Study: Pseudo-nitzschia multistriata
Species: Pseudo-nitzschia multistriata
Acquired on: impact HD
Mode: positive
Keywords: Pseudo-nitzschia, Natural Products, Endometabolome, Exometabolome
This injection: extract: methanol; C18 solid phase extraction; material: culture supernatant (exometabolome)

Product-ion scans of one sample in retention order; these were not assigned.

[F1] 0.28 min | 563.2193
110.031 43
122.034 11
123.042 100
124.050 82
125.051 7
139.062 5
167.062 6
221.116 17
249.113 7
253.092 24
254.099 10
263.077 18
264.083 12
265.093 10
281.089 12
282.096 7
283.104 14
563.220 23

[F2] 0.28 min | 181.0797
80.999 100
82.003 8
91.010 19
93.023 3
101.909 3
108.041 7
119.014 4
122.034 47
123.040 7
135.964 14
136.996 6
139.063 28
140.074 4
148.003 4
151.017 3
152.975 6
163.065 4
181.079 43

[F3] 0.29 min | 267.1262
80.999 55
110.031 6
118.049 5
122.034 100
123.041 97
124.049 28
136.027 5
137.047 5
139.063 15
167.062 6
192.087 4
209.115 39
221.115 6
237.114 25
239.129 29
240.130 4
249.113 4
267.128 28

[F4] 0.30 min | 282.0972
82.008 2
110.032 39
111.035 3
122.034 10
123.042 100
124.050 66
125.052 4
137.047 12
139.063 3
144.015 8
163.064 2
204.088 7
205.087 2
221.116 15
223.077 4
249.114 4
253.092 17
254.096 4

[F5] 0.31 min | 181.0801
80.999 100
91.011 6
108.042 6
110.032 18
116.927 7
121.927 5
122.035 39
123.040 13
124.035 4
131.938 13
134.060 4
135.965 5
136.916 9
137.046 7
139.062 31
148.010 6
163.067 6
181.080 31

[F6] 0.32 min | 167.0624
79.007 1
80.999 100
82.002 4
84.914 6
96.014 1
107.031 1
109.026 1
110.033 2
118.981 2
122.034 27
123.040 5
136.994 3
139.063 23
140.066 2
150.033 2
165.040 1
167.062 10

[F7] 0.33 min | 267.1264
80.999 45
110.031 6
118.050 8
122.034 100
123.041 69
124.049 33
128.034 5
137.048 5
138.056 4
139.063 16
151.053 5
167.061 4
209.114 45
221.117 9
237.113 31
238.114 4
239.128 21
267.128 28

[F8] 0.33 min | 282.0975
80.999 2
82.006 2
107.019 4
110.031 43
111.036 2
122.033 4
123.042 100
124.050 58
125.053 5
137.048 14
139.064 6
144.015 8
150.043 2
204.088 5
221.117 14
223.081 4
249.116 2
253.092 17

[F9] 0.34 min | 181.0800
80.999 100
81.996 3
91.013 4
93.002 4
97.925 8
98.934 3
110.032 5
113.923 9
122.033 45
123.040 15
131.918 3
131.938 8
137.052 3
139.062 44
140.066 7
163.065 6
164.054 6
181.080 40

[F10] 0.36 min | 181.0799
80.999 100
91.010 11
95.007 8
97.925 7
108.042 12
111.017 6
113.925 8
122.034 60
123.007 10
123.040 6
131.938 7
132.047 8
134.064 6
136.041 23
139.063 33
148.005 6
164.049 8
181.079 33

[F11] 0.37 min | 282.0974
82.007 3
107.020 2
110.032 43
111.035 3
122.034 7
123.041 100
124.050 57
125.053 4
137.048 9
139.063 4
144.014 7
152.024 2
204.088 8
221.115 12
223.077 4
249.113 3
253.091 18
254.095 2

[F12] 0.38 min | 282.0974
82.007 2
107.020 2
110.032 47
111.034 4
122.034 6
123.042 100
124.049 58
125.053 5
137.048 11
139.063 3
144.014 7
204.087 6
221.116 13
223.077 4
233.063 2
249.114 3
253.092 17
254.095 3

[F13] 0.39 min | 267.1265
80.999 51
110.032 7
122.034 100
123.041 81
124.049 21
136.027 17
137.049 5
138.055 4
139.062 20
150.035 9
167.061 13
174.073 9
209.115 36
221.119 6
237.112 28
239.128 23
249.114 6
267.125 27

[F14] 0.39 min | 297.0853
80.998 6
110.031 2
122.034 100
123.040 13
129.996 2
147.057 2
150.034 2
154.011 2
163.066 2
188.089 7
189.089 2
192.034 2
203.103 2
205.118 4
221.062 2
233.063 1
269.087 3
297.085 11

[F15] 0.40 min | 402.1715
80.999 3
110.031 14
114.983 10
122.034 32
123.040 5
136.026 11
139.063 19
144.014 6
149.049 100
150.052 9
154.012 9
165.048 2
167.062 43
168.065 3
223.077 2
236.062 3
253.091 7
281.089 5

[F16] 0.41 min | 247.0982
123.042 13
133.039 24
134.031 11
147.054 10
159.047 10
160.056 60
161.040 26
173.065 14
174.073 100
175.072 19
176.077 10
178.068 12
184.060 9
189.087 13
202.072 82
203.073 10
219.101 47
247.098 92

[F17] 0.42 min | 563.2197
110.031 44
122.034 11
123.042 88
124.050 100
125.053 9
137.047 5
221.116 17
249.112 7
253.090 22
254.097 7
263.077 22
264.084 19
265.092 13
281.090 11
282.094 8
283.105 17
545.207 9
563.220 29

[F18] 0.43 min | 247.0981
106.024 11
123.041 17
133.039 25
134.036 13
147.054 10
160.056 56
161.040 32
173.065 11
174.073 100
175.072 14
176.077 12
178.068 12
184.059 12
189.085 12
202.072 84
203.075 12
219.100 52
247.098 95

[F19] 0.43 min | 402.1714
110.032 24
114.982 7
122.033 45
123.040 24
124.049 23
136.027 78
139.062 27
144.012 7
149.049 100
150.052 6
154.009 12
167.064 43
198.083 6
221.114 13
251.075 7
253.091 12
268.084 7
400.144 6

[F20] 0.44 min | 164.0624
80.999 4
93.997 8
103.012 9
105.003 3
108.002 5
118.997 4
120.005 31
120.043 6
121.013 26
122.021 13
123.030 9
133.018 3
137.047 6
148.030 6
149.036 13
152.001 6
162.045 7
164.062 100

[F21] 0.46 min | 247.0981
106.025 10
123.041 11
133.040 17
134.035 7
148.054 7
160.055 51
161.040 28
173.065 13
174.073 100
175.072 11
176.077 9
178.069 8
184.059 9
189.086 7
202.072 71
203.075 13
219.100 46
247.098 84

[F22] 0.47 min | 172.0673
72.892 5
80.005 5
86.015 6
91.008 4
93.002 30
94.009 21
96.964 4
122.982 5
124.038 9
136.041 4
138.984 20
140.071 5
155.031 7
172.067 100

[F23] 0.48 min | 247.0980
106.025 8
122.034 7
123.042 9
133.040 24
134.029 8
159.047 10
160.056 55
161.041 31
173.065 8
174.073 91
175.072 15
176.076 9
178.068 11
184.059 9
202.072 93
203.074 13
219.101 39
247.098 100

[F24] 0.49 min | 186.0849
82.020 25
83.003 5
85.019 1
94.022 4
96.038 1
100.033 3
110.057 1
112.037 2
116.934 1
118.982 1
122.020 1
125.056 1
138.056 3
138.981 2
140.072 1
156.070 1
168.070 1
186.084 100

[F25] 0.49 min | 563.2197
110.031 40
111.035 5
122.033 13
123.042 88
124.050 100
167.062 5
221.116 20
249.114 9
253.091 26
254.099 8
263.077 18
264.085 25
265.094 11
281.091 6
282.097 6
283.105 14
545.203 7
563.221 34

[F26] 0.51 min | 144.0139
70.947 3
71.956 1
80.003 2
84.966 2
85.973 2
97.963 2
98.984 3
111.982 34
112.990 100
113.995 7
114.986 4
126.000 25
127.003 2
144.014 27

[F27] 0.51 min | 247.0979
80.998 15
106.025 7
122.034 8
123.042 25
133.040 23
134.030 10
159.047 9
160.055 64
161.039 39
173.065 12
174.073 96
175.071 13
176.076 8
184.060 10
202.072 92
203.075 11
219.100 42
247.098 100

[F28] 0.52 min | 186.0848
81.024 2
82.019 18
83.004 3
83.022 2
86.015 1
94.023 1
96.037 1
100.034 5
110.055 2
120.043 1
120.972 1
136.918 1
138.057 3
138.985 1
140.072 1
168.074 1
174.954 1
186.085 100

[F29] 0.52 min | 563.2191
110.031 41
122.034 16
123.042 80
124.049 100
125.054 11
167.062 6
221.117 13
233.063 6
249.112 10
253.092 23
254.096 8
263.076 21
264.082 26
265.091 11
281.090 11
282.095 16
283.102 22
563.218 29

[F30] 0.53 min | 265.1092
80.999 14
114.982 8
122.034 40
123.041 34
139.064 21
147.044 14
149.049 12
167.062 40
173.055 6
191.025 11
199.071 21
200.076 6
222.045 10
231.048 6
232.055 48
233.062 13
245.067 7
263.077 100
